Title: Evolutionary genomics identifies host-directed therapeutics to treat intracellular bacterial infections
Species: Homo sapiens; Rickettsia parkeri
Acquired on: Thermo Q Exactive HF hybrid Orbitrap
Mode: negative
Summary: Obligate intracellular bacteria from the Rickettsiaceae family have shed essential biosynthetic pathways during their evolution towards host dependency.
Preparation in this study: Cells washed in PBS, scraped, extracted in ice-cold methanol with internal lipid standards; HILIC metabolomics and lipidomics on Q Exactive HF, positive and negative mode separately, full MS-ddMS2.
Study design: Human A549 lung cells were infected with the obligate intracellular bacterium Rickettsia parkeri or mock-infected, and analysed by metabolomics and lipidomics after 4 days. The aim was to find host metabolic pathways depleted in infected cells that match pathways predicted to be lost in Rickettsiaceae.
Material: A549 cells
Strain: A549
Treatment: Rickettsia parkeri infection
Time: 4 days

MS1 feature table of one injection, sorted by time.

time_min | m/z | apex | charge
2.29 | 556.305 | 2.2e5 | 1
2.29 | 582.378 | 2.2e5 | 1
2.30 | 530.326 | 5.7e5 | 1
2.31 | 349.242 | 3.3e5 | -
2.31 | 616.363 | 2.7e5 | 1
2.36 | 494.362 | 2.3e5 | 1
2.36 | 480.346 | 2.1e5 | 1
2.36 | 763.405 | 1.9e5 | 1
2.37 | 291.233 | 1.4e6 | 1
2.38 | 413.291 | 2.4e5 | 1
2.39 | 450.299 | 6.0e5 | -
2.39 | 361.236 | 1.9e5 | -
2.44 | 562.352 | 2.0e5 | 1
2.46 | 301.217 | 3.7e5 | 1
2.49 | 650.366 | 5.1e5 | 1
2.49 | 434.258 | 3.3e5 | 1
2.49 | 508.341 | 6.1e5 | 1
2.49 | 664.382 | 4.1e5 | 1
2.49 | 558.334 | 2.1e5 | -
2.51 | 565.363 | 6.3e5 | 1
2.51 | 585.352 | 2.3e5 | -
2.52 | 361.236 | 3.3e5 | -
2.53 | 301.789 | 3.0e5 | -
2.53 | 506.325 | 2.3e5 | 1
2.53 | 611.508 | 2.1e5 | -
2.54 | 268.236 | 3.2e5 | -
2.55 | 463.289 | 1.1e6 | 1
2.56 | 562.313 | 1.6e6 | 1
2.56 | 267.233 | 1.5e6 | -
2.56 | 548.297 | 8.1e5 | 1
2.56 | 644.316 | 4.2e5 | 1
2.56 | 630.301 | 2.8e5 | 1
2.56 | 538.268 | 2.5e5 | 1
2.56 | 961.627 | 2.2e5 | 1
2.56 | 983.610 | 2.0e5 | 1
2.57 | 565.287 | 3.5e5 | 1
2.57 | 586.352 | 2.2e5 | 1
2.58 | 558.320 | 1.4e6 | 1
2.58 | 413.291 | 4.1e5 | 1
2.58 | 399.275 | 2.0e5 | 1
